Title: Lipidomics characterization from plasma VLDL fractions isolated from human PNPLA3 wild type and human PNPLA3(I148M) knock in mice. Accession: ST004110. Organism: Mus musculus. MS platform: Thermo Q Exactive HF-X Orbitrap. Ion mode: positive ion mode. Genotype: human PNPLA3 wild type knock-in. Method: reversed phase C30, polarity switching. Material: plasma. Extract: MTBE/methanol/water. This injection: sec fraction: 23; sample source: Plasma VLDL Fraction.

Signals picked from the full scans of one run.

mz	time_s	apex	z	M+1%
739.5958	748	5.3e5	1	59
729.5914	748	5.0e5	1	65
338.1079	748	2.4e5	-	-
283.2244	748	2.0e5	-	-
226.1298	748	1.7e5	-	-
290.2338	749	1.3e5	-	-
201.1598	751	1.3e5	-	-
344.1761	752	2.0e5	-	-
215.0791	752	1.9e5	-	-
601.4719	752	1.6e5	-	-
249.1708	753	1.5e5	-	-
252.1449	753	1.2e5	-	-
858.5990	754	2.4e5	-	-
350.2981	754	1.8e5	-	-
453.3980	754	1.6e5	-	-
240.1529	754	1.4e5	-	-
295.2242	754	1.4e5	-	-
309.1306	754	1.3e5	-	-
224.7854	755	2.0e5	-	-
425.3662	755	1.7e5	-	-
546.2861	755	1.5e5	-	-
685.6604	755	1.4e5	-	-
337.1980	755	1.3e5	-	-
430.3804	755	2.6e5	-	-
231.1351	755	1.7e5	-	-
240.1706	755	1.6e5	-	-
271.1764	755	1.4e5	-	-
255.1451	755	1.3e5	-	-
256.0869	755	1.2e5	-	-
790.5386	756	4.9e5	1	53
872.5394	756	1.8e5	-	-
820.5262	756	1.7e5	-	-
390.2982	756	1.6e5	-	-
392.2878	756	1.3e5	-	-
233.1536	756	1.3e5	-	-
279.1569	756	1.3e5	-	-
221.1010	756	1.3e5	-	-
866.5224	756	1.3e5	-	-
421.3515	756	1.2e5	-	-
783.6416	757	2.8e5	-	-
241.1294	757	1.8e5	-	-
452.3583	757	1.5e5	-	-
203.1504	757	1.4e5	-	-
431.3842	757	1.3e5	-	-
786.6846	758	3.5e5	-	-
410.7618	758	3.4e5	2	74
341.2662	758	2.8e5	-	-
785.6875	758	2.2e5	-	-
269.1971	758	1.8e5	-	-
313.1166	758	1.7e5	-	-
265.0034	758	1.7e5	-	-
873.5426	758	1.7e5	-	-
700.5738	758	1.7e5	-	-
830.7094	758	1.6e5	-	-
252.1811	758	1.5e5	-	-
246.2427	758	1.5e5	-	-
760.6681	759	4.1e5	-	-
794.0627	759	2.4e5	-	-
751.6330	759	2.0e5	-	-
337.2344	759	1.5e5	-	-
739.7045	759	1.4e5	-	-
717.6138	759	1.3e5	-	-
719.6506	760	1.8e5	-	-
414.2696	760	1.2e5	-	-
830.5671	761	3.6e5	1	66
294.9388	761	1.4e5	-	-
308.2430	761	1.3e5	-	-
385.2925	761	1.2e5	-	-
333.2397	761	1.2e5	-	-
321.1667	761	1.2e5	-	-
425.2872	762	1.6e5	-	-
235.1551	763	1.9e5	-	-
315.1225	763	1.8e5	-	-
232.1544	763	1.7e5	-	-
716.5531	763	1.7e5	-	-
409.2550	763	1.6e5	-	-
202.1429	763	1.5e5	-	-
224.1501	763	1.5e5	-	-
283.2128	763	1.4e5	-	-
269.1606	763	1.9e5	-	-
513.4196	763	1.8e5	-	-
245.1719	763	1.7e5	-	-
255.0749	763	1.4e5	-	-
457.2771	763	1.4e5	-	-
381.3403	763	1.4e5	-	-
295.2128	763	1.2e5	-	-
267.1568	764	1.7e5	-	-
268.1398	764	1.6e5	-	-
241.0697	764	1.4e5	-	-
210.1602	764	1.3e5	-	-
287.1466	764	1.3e5	-	-
249.1462	764	1.2e5	-	-
297.2034	765	1.6e5	-	-
283.1872	765	1.4e5	-	-
343.2240	765	1.3e5	-	-
601.4716	765	1.3e5	-	-
295.2243	765	1.3e5	-	-
280.1760	765	1.3e5	-	-
305.1573	765	1.2e5	-	-
408.3319	765	1.2e5	-	-
